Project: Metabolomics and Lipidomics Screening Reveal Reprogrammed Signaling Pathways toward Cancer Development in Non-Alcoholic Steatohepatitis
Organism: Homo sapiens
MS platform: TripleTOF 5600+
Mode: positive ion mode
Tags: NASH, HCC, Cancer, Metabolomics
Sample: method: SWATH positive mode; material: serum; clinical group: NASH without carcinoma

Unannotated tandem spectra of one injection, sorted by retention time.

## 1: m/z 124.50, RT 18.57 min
50-100%: 58.066 118.087. 15-50%: 59.049 59.072 65.039 73.064 122.096. 4-15%: 55.054 72.082 77.040 79.055 91.056 93.063 109.079 114.094 120.083 121.030 121.090.

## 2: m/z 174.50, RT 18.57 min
50-100%: 149.023 158.154. 15-50%: 93.064 102.091 107.047 112.894 133.065 135.043 150.025 151.110 162.114 163.039 168.076 170.098. 4-15%: 89.058 152.060 152.142 172.106.

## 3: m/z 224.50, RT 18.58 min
50-100%: 149.022 205.157. 15-50%: 77.037 91.053 93.069 121.065 140.998 159.063 163.076 165.059 177.055 177.127 206.160 209.095 217.106 219.172 220.181 222.113.

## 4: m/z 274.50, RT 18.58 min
50-100%: 149.023. 4-15%: 150.027 205.086 256.298 270.314. 0-4%: 57.070 121.028 161.097 201.046 249.185 257.190 257.302 259.204 270.281.

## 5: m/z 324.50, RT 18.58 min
50-100%: 147.081 304.303. 15-50%: 112.896 133.093 151.099 163.075 212.236 291.249 292.253 301.142 303.234 304.235 305.218 305.307 311.257 312.329 320.292 321.239.

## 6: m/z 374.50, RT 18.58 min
50-100%: 85.029 149.024 163.076 335.283 341.268. 15-50%: 89.060 129.060 130.050 133.086 147.080 177.116 195.124 264.270 336.290 351.253 365.145 367.224 371.321.

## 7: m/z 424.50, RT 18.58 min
50-100%: 400.345. 15-50%: 401.349 408.290 417.262. 4-15%: 85.029 221.153 341.272 391.286 393.299 402.346 404.262 407.288 409.289 410.291 411.308 415.300 419.315 421.318.

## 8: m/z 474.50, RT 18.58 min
50-100%: 184.073 341.017 431.346 445.125 451.352 459.310 461.312 464.317 465.348. 15-50%: 249.185 401.325 429.091 437.324 445.327 447.345 455.317 468.382 469.345.

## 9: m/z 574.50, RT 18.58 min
50-100%: 495.391 512.420 553.318 556.438 559.386 561.312 571.343 572.358. 15-50%: 133.088 489.322 513.418 539.410 554.331 555.357 560.314 560.385 562.328 565.346.

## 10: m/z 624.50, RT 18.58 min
50-100%: 620.439 621.432 622.442. 15-50%: 355.072 533.350 556.445 557.448 600.470 601.468 603.411 610.186 611.186 612.180 616.177. 4-15%: 539.417 605.394 615.435 617.173.

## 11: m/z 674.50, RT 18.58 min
50-100%: 664.465 665.447. 15-50%: 577.373 600.470 601.474 616.176 655.332 666.454. 4-15%: 578.374 583.441 621.400 647.441 648.421 651.259 653.269 660.395 661.410 662.425.

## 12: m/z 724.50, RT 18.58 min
50-100%: 644.492 708.492. 15-50%: 184.071 621.394 645.496 665.418 709.425 709.485. 4-15%: 548.311 622.393 666.439 701.363 702.351 710.472 715.383 717.542 720.524 722.469.

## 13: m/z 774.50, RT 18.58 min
50-100%: 758.570. 15-50%: 184.074 759.572 760.579. 4-15%: 688.522 752.512 753.504 758.209 761.585. 0-4%: 185.077 689.518 738.448 757.539 760.231 762.587 766.571 768.494 770.518.

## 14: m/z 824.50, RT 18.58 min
50-100%: 184.074 732.549 808.577 810.593 811.607. 15-50%: 546.332 548.317 733.552 806.561 807.568 809.582 812.599 817.471 817.552 818.556 820.522 821.518 822.541.

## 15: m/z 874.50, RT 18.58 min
50-100%: 546.338 776.572 797.505 856.517 861.500 871.397 872.572. 15-50%: 547.337 616.186 777.569 798.518 854.467 857.519 860.574 863.437 863.491 865.436 867.525.

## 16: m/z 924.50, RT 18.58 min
50-100%: 546.337 548.310 710.359. 15-50%: 546.515 678.425 694.392 754.325 768.295 770.289 810.243 907.541 911.405 912.600 913.606 914.520 915.406 919.477 921.493.

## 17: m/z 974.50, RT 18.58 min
50-100%: 546.327. 15-50%: 530.362 547.342 548.315 549.321 616.176 917.117 951.042 956.897 958.150 959.442 959.577 960.154 962.604 964.282 966.098 970.180 974.495.

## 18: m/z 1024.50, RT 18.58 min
50-100%: 546.334. 15-50%: 530.364 547.336 548.318 607.229 1004.371 1006.652 1015.709 1016.729 1019.699 1022.549. 4-15%: 796.531 1003.160 1008.163 1008.544 1013.671 1015.408 1018.430.

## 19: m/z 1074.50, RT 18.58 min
50-100%: 546.331. 15-50%: 532.348 534.295 547.336 548.322 796.536 1051.505 1051.852 1052.635 1054.594 1054.709 1055.581 1055.766 1056.632 1063.608 1070.691 1071.569 1072.623.

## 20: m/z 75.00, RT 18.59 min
50-100%: 59.048. 15-50%: 69.044. 4-15%: 53.000 55.054 56.047 60.047 61.031 70.065. 0-4%: 53.038 57.052 58.866 73.067.

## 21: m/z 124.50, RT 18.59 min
50-100%: 58.066 59.050 118.087. 15-50%: 57.068 59.074 65.039 72.082 77.039 93.058. 4-15%: 67.054 73.066 79.054 91.056 108.081 109.009 114.092 119.090 121.032.

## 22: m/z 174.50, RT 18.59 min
50-100%: 158.153. 15-50%: 135.043 135.104 149.022 150.024 158.097 159.154 162.109 163.039. 4-15%: 65.039 77.039 89.056 107.049 121.031 133.065 151.110 163.078 170.096.

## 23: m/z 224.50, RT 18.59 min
50-100%: 149.022 205.159. 15-50%: 91.052 117.069 119.082 121.028 133.095 135.044 159.065 165.056 177.054 195.123 210.125 214.147 217.104 219.172 220.189 222.108.

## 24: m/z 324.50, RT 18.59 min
50-100%: 147.081 303.235 304.301. 15-50%: 91.054 111.118 112.896 131.085 133.086 151.097 163.077 279.230 281.241 291.254 305.303 307.235 309.247 311.258 313.243.

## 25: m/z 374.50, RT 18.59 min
50-100%: 85.029 163.076 335.281. 15-50%: 130.050 133.088 147.077 149.024 195.122 336.282 337.300 341.270 351.257 352.320 355.226 365.139 365.286 367.228 371.107.

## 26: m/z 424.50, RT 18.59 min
50-100%: 400.343. 15-50%: 85.029 401.346 408.287. 4-15%: 341.268 357.280 375.296 391.280 393.308 402.351 403.304 407.293 409.297 410.296 415.269 417.268 419.306. 0-4%: 385.304.

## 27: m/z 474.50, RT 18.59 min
50-100%: 445.120 464.309 465.331. 15-50%: 184.070 249.183 341.015 401.304 417.298 419.311 429.092 437.330 445.329 447.337 450.359 451.357 461.276 461.322 463.337.

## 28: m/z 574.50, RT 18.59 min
50-100%: 512.417 553.313 556.443 559.390 560.314 561.326 571.346 572.357. 15-50%: 133.088 489.315 495.384 513.422 539.413 554.327 557.447 562.335 563.222 563.333.

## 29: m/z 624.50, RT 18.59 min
50-100%: 620.435 621.431. 15-50%: 355.070 533.345 546.330 556.444 600.466 603.406 610.185 611.185 612.182 616.173 622.436. 4-15%: 557.446 601.464 615.426 617.175 619.487.

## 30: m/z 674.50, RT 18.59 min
50-100%: 600.468 664.464 665.457. 15-50%: 577.370 601.477 647.435 651.261 655.320 666.464. 4-15%: 429.085 583.443 616.175 621.402 660.426 661.442 663.426 668.406 672.427.

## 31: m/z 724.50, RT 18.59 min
50-100%: 644.494 708.490 709.475. 15-50%: 184.074 621.398 622.397 645.501 665.423. 4-15%: 623.397 627.472 666.426 691.458 701.375 702.491 710.498 717.406 717.557 720.549.

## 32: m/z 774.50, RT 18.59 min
50-100%: 758.575. 15-50%: 184.075 759.578 760.581. 4-15%: 688.526 737.452 752.513 758.221 761.578. 0-4%: 185.077 546.335 735.472 738.454 753.514 759.219 762.599 766.570 772.505.

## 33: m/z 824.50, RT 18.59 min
50-100%: 184.074 732.550 806.567 808.587 810.607 820.527. 15-50%: 548.315 733.544 753.478 804.559 805.571 807.587 809.587 811.622 817.482 820.602 821.533 822.551.

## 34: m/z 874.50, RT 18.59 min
50-100%: 530.356 546.333 548.316 776.575 871.380. 15-50%: 547.329 777.571 797.518 854.507 855.522 859.386 861.032 861.492 861.553 865.005 865.545 867.550 872.562.

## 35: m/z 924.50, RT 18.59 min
50-100%: 546.337 547.345 548.310 906.463 908.243 915.442 922.017. 15-50%: 530.359 602.479 616.175 750.357 752.326 905.548 906.264 907.271 918.456 921.509 922.985.

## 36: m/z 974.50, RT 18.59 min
50-100%: 546.336 547.334 548.304. 15-50%: 530.357 549.304 616.172 842.226 900.208 954.593 956.543 957.408 962.184 964.175 966.647 968.629 969.547 971.548 972.667.

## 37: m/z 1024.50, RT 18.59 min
50-100%: 546.341 548.317. 15-50%: 530.365 531.382 532.347 547.341 560.316 942.167 1001.483 1004.980 1007.646 1010.069 1010.564 1011.405 1017.402 1017.749 1018.398 1018.649.

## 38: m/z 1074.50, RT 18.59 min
50-100%: 546.337 547.337 548.316. 15-50%: 530.348 544.314 549.317 586.326 944.188 1051.677 1054.651 1054.735 1062.403 1066.512 1067.722 1068.677 1069.506 1071.609 1072.617.

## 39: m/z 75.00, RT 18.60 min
50-100%: 59.050. 15-50%: 69.044. 4-15%: 53.004 60.051 60.082 61.030 65.041 72.079. 0-4%: 51.024 58.065 70.067 72.045.

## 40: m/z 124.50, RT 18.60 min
50-100%: 58.064 118.085. 15-50%: 59.048 59.072 72.079 93.054. 4-15%: 57.069 65.038 73.064 77.038 91.053 100.075 108.083 114.091 119.088 121.025 121.075 122.093.

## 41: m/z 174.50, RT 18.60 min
50-100%: 158.153. 15-50%: 77.037 131.084 135.043 149.023 156.091 162.116 169.083 172.102. 4-15%: 93.066 107.047 133.063 133.097 151.116 159.150 163.038 163.127 168.082.

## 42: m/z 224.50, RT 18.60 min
50-100%: 149.024 205.159. 15-50%: 73.064 77.040 91.056 93.069 119.086 141.001 159.066 165.056 173.080 177.058 204.141 205.082 207.169 217.109 219.181 220.185.

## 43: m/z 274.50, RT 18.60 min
50-100%: 149.025. 4-15%: 57.070 150.028 205.087 256.303 270.318. 0-4%: 121.029 135.118 161.098 175.103 201.048 249.192 253.221 254.235 257.306 270.284 271.322.

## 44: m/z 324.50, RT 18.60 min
50-100%: 147.082 163.076 304.303. 15-50%: 91.055 112.895 131.086 151.096 199.164 277.216 291.244 301.132 303.235 305.256 305.306 315.232 317.118 317.217 321.131.

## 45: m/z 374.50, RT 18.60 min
50-100%: 163.076. 15-50%: 85.029 129.059 133.087 149.024 335.278 341.268 365.137 367.225. 4-15%: 105.033 130.052 147.079 164.080 351.256 352.314 354.335 355.096 357.295.

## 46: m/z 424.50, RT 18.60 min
50-100%: 400.341 401.346. 15-50%: 85.028. 4-15%: 133.094 185.116 341.267 342.271 391.282 402.346 403.313 407.287 408.289 409.293 410.296 411.309 413.258 415.254 417.272.

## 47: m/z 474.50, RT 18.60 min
50-100%: 147.068 184.075 249.182 341.021 445.119 461.295 464.316 465.352. 15-50%: 73.047 104.107 281.061 399.295 427.316 429.088 431.333 447.340 450.357 451.365.

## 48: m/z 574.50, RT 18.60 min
50-100%: 512.415 553.315 556.439 559.381 571.340. 15-50%: 489.319 495.388 513.426 539.403 551.307 554.324 555.323 559.302 560.311 561.322 562.331 563.341 572.357.

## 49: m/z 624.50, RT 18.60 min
50-100%: 556.442 620.439 621.433. 15-50%: 355.072 533.350 557.445 600.473 603.406 610.183 611.186 612.189 616.176 617.173 621.370 622.436. 4-15%: 539.418 601.473 615.436.

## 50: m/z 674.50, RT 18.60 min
50-100%: 600.471 664.463 665.468. 15-50%: 577.372 601.470 616.179 647.442 651.254 655.325 660.401. 4-15%: 429.090 599.257 621.400 653.263 656.332 661.400 666.401 666.459.

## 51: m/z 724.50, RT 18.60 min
50-100%: 644.498 708.493. 15-50%: 184.072 546.335 621.402 645.496 665.419 709.439 709.500 710.456. 4-15%: 627.464 702.367 706.453 711.415 716.413 717.452 718.554 720.516.

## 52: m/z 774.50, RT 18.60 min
50-100%: 758.569 759.573. 15-50%: 184.074 760.583. 4-15%: 688.521 689.524 737.456 752.511 753.488 761.592. 0-4%: 185.077 546.328 738.459 754.537 758.221 759.229 762.598 768.597.

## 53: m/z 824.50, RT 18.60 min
50-100%: 184.072 806.562 807.581 808.576 810.599 811.622 820.530 822.542. 15-50%: 546.329 732.544 733.553 761.446 763.473 804.542 809.596 812.505 817.467 821.525.

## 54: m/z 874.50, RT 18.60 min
50-100%: 546.331 548.321 776.564 820.575 855.532 861.484. 15-50%: 547.339 616.184 777.581 797.488 852.518 856.521 858.569 859.254 862.470 871.387 872.481 872.944.

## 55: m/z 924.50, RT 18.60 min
50-100%: 546.332 548.317 908.238 911.511 915.450 922.026. 15-50%: 468.574 562.500 690.373 696.427 884.179 901.554 902.353 905.581 906.566 913.536 916.689 919.454.

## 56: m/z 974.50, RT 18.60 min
50-100%: 546.338 548.315 958.150. 15-50%: 530.353 532.336 547.333 678.414 710.389 882.987 912.222 950.582 956.668 957.596 959.601 960.868 961.453 961.499 964.347.

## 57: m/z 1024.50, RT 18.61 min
50-100%: 546.327. 15-50%: 530.350 532.340 545.313 547.342 548.316 586.321 822.531 972.112 1003.495 1004.392 1006.653 1007.673 1013.724 1016.729 1019.830 1022.509 1024.500.

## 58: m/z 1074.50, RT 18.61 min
50-100%: 546.331. 15-50%: 530.342 547.329 548.305 549.315 796.516 1050.654 1052.672 1053.604 1055.608 1058.880 1059.647 1065.931 1068.773 1070.632 1071.587 1072.575 1072.635.

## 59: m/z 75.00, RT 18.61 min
50-100%: 59.050. 15-50%: 61.033. 4-15%: 53.003 53.039 58.029 60.052 65.039 69.045 70.065. 0-4%: 55.053 57.058 58.067 60.081 72.045 72.081.

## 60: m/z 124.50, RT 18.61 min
50-100%: 58.064 59.048 118.085. 15-50%: 59.069 65.036 122.097. 4-15%: 55.054 72.079 73.064 77.039 80.049 91.054 93.056 100.072 107.057 115.051 120.082 121.027.

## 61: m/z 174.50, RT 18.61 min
50-100%: 158.154. 15-50%: 133.066 135.042 149.023 158.096 162.117 164.142 170.096. 4-15%: 102.090 111.087 133.100 135.103 151.034 152.141 157.090 159.157 161.095 165.098.

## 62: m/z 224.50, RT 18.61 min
50-100%: 149.025. 15-50%: 91.054 93.069 119.087 129.072 159.065 163.075 165.055 177.058 205.158 217.107 220.183. 4-15%: 59.050 145.098 150.030 203.146 204.138 219.174.

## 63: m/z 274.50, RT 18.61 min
50-100%: 149.023. 15-50%: 150.027. 4-15%: 121.027 201.045 205.084 256.297 270.312. 0-4%: 133.096 241.209 249.185 251.199 253.218 254.235 272.181.

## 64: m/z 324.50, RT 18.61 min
50-100%: 147.080 163.074 303.229 304.298. 15-50%: 91.054 105.033 112.894 131.085 161.131 164.081 279.229 291.245 297.248 304.239 305.301 309.239 313.231 321.214.

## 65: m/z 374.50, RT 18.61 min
50-100%: 163.075. 15-50%: 85.027 149.020 335.280 341.268 365.131 367.224. 4-15%: 105.030 129.059 130.049 133.090 147.074 164.077 327.241 329.248 336.282 351.252 365.273.

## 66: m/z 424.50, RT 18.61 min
50-100%: 400.339. 15-50%: 85.027 401.345 410.296. 4-15%: 133.097 341.271 357.280 385.309 402.352 403.324 407.281 408.283 409.287 411.306 414.303 415.269 417.260 419.311.

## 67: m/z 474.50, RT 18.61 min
50-100%: 184.074 341.020 445.123 451.352 461.315 463.340 464.315 465.326. 15-50%: 401.306 417.298 437.328 443.318 445.333 447.347 457.297 459.301 466.343 472.335.

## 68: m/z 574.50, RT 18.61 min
50-100%: 512.413 553.307 556.431 561.317 571.339 572.352. 15-50%: 495.387 513.426 551.375 554.321 555.334 559.282 559.378 560.309 562.322 563.337 565.346 570.347.

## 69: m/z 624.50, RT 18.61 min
50-100%: 620.432 621.426. 15-50%: 221.086 355.071 356.073 533.346 546.330 556.443 557.446 603.407 610.175 611.186 612.184 616.179 622.439. 4-15%: 133.086 267.003 600.467.

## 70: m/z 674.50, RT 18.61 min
50-100%: 600.467 664.466. 15-50%: 577.368 601.477 616.180 651.261 655.319 665.448 666.454. 4-15%: 429.096 546.331 583.439 621.401 647.444 660.391 662.422 663.429 671.338.

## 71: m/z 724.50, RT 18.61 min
50-100%: 644.494 708.487 709.461. 15-50%: 184.071 621.392 622.397 623.409 645.486 665.433 707.401 710.473 717.565. 4-15%: 133.085 577.379 703.384 706.541 711.483 718.554.

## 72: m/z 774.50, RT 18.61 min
50-100%: 758.567 759.572. 15-50%: 184.073 760.578. 4-15%: 688.513 689.521 737.456 752.507 758.208 761.586 766.578. 0-4%: 738.465 753.507 759.219 760.230 762.594 768.561 770.483.

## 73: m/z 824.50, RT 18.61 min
50-100%: 184.074 732.546 806.564 808.583 810.592 811.624 820.523 821.522. 15-50%: 546.332 547.339 733.551 753.464 807.573 809.580 812.522 813.487 816.568 822.543.

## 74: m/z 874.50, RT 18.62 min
50-100%: 546.333 548.315 776.557. 15-50%: 706.415 736.375 753.466 777.593 796.528 797.500 798.534 854.501 856.459 857.551 859.559 861.512 862.513 865.467 871.390.
